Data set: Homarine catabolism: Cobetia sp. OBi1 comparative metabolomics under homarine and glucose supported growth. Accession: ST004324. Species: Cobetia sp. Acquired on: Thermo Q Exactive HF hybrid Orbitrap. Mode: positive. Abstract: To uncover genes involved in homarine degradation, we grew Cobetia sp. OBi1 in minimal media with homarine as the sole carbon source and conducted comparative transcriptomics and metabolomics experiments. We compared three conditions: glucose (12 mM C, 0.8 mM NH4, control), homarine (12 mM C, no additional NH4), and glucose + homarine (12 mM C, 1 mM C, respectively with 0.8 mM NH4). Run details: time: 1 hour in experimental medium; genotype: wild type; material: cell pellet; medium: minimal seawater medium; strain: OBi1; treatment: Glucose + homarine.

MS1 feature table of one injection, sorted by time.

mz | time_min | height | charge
119.082 | 14.62 | 6.6e4 | -
180.109 | 14.62 | 1.3e4 | -
502.002 | 14.62 | 1.0e4 | -
124.041 | 14.63 | 3.4e4 | -
297.049 | 14.63 | 1.2e4 | -
547.972 | 14.63 | 9.5e3 | -
159.076 | 14.65 | 5.6e4 | -
157.074 | 14.65 | 3.2e4 | -
223.945 | 14.65 | 1.4e4 | -
498.855 | 14.65 | 9.2e3 | -
276.921 | 14.67 | 1.2e4 | -
180.904 | 14.67 | 7.8e3 | -
718.279 | 14.69 | 2.5e4 | 1
444.032 | 14.69 | 1.8e4 | -
426.021 | 14.69 | 9.4e3 | -
180.088 | 14.72 | 1.6e4 | -
284.197 | 14.74 | 1.7e4 | -
185.165 | 14.74 | 8.4e3 | -
340.083 | 14.74 | 8.0e3 | -
160.108 | 14.78 | 8.0e3 | -
124.041 | 14.80 | 3.8e4 | -
306.076 | 14.83 | 1.4e4 | -
103.051 | 14.83 | 8.0e3 | -
130.050 | 14.85 | 9.9e4 | -
196.108 | 14.85 | 6.7e4 | -
184.181 | 14.85 | 4.8e4 | -
147.076 | 14.85 | 4.8e4 | -
84.045 | 14.85 | 4.3e4 | -
141.074 | 14.85 | 4.1e4 | -
730.244 | 14.85 | 3.5e4 | 1
153.090 | 14.85 | 3.3e4 | -
161.092 | 14.85 | 2.8e4 | -
80.948 | 14.85 | 1.6e4 | -
136.087 | 14.85 | 7.8e3 | -
158.165 | 14.87 | 3.2e4 | -
269.035 | 14.87 | 2.5e4 | -
752.225 | 14.87 | 1.2e4 | -
120.066 | 14.87 | 8.7e3 | -
406.146 | 14.91 | 4.2e4 | 1
428.128 | 14.94 | 1.3e4 | -
219.048 | 14.94 | 8.1e3 | -
505.962 | 14.98 | 7.8e3 | -
124.041 | 15.00 | 3.4e4 | -
483.992 | 15.00 | 8.1e3 | -
456.027 | 15.05 | 9.2e3 | -
298.902 | 15.07 | 1.1e4 | -
203.007 | 15.13 | 2.5e4 | -
378.905 | 15.13 | 8.8e3 | -
142.098 | 15.14 | 5.2e4 | -
464.082 | 15.14 | 1.2e4 | -
85.051 | 15.14 | 1.1e4 | -
120.081 | 15.14 | 1.0e4 | -
63.064 | 15.14 | 8.6e3 | -
250.942 | 15.14 | 8.3e3 | -
106.066 | 15.16 | 1.3e4 | -
73.085 | 15.16 | 1.0e4 | -
203.956 | 15.16 | 9.3e3 | -
240.918 | 15.16 | 8.6e3 | -
261.121 | 15.16 | 8.2e3 | -
97.051 | 15.16 | 8.0e3 | -
133.134 | 15.18 | 8.5e3 | -
159.077 | 15.20 | 6.2e4 | -
151.097 | 15.22 | 8.9e3 | -
124.041 | 15.23 | 3.7e4 | -
478.865 | 15.23 | 8.4e3 | -
140.107 | 15.23 | 7.8e3 | -
186.912 | 15.27 | 8.2e3 | -
180.904 | 15.32 | 8.9e3 | -
138.066 | 15.34 | 1.3e4 | -
380.895 | 15.34 | 8.5e3 | -
250.941 | 15.34 | 7.9e3 | -
154.123 | 15.38 | 8.3e3 | -
399.891 | 15.38 | 8.2e3 | -
174.113 | 15.38 | 8.0e3 | -
254.148 | 15.39 | 6.9e4 | 1
276.130 | 15.39 | 2.1e4 | -
169.134 | 15.39 | 1.3e4 | -
603.025 | 15.41 | 3.5e4 | -
716.264 | 15.41 | 3.0e4 | 1
405.010 | 15.41 | 2.0e4 | -
625.006 | 15.41 | 1.8e4 | -
406.146 | 15.41 | 1.2e4 | -
184.145 | 15.41 | 1.0e4 | -
86.097 | 15.46 | 3.2e4 | -
279.159 | 15.46 | 7.7e3 | -
71.050 | 15.46 | 7.7e3 | -
153.090 | 15.50 | 5.1e4 | -
161.092 | 15.50 | 5.0e4 | -
139.051 | 15.50 | 2.7e4 | -
80.948 | 15.50 | 2.1e4 | -
180.088 | 15.50 | 1.8e4 | -
61.062 | 15.51 | 1.3e4 | -
60.067 | 15.51 | 1.2e4 | -
581.042 | 15.51 | 1.0e4 | -
183.975 | 15.51 | 1.0e4 | -
286.249 | 15.55 | 1.1e4 | -
525.183 | 15.57 | 3.0e4 | 1
156.102 | 15.57 | 8.0e3 | -
242.999 | 15.57 | 7.7e3 | -
547.165 | 15.58 | 1.3e4 | -
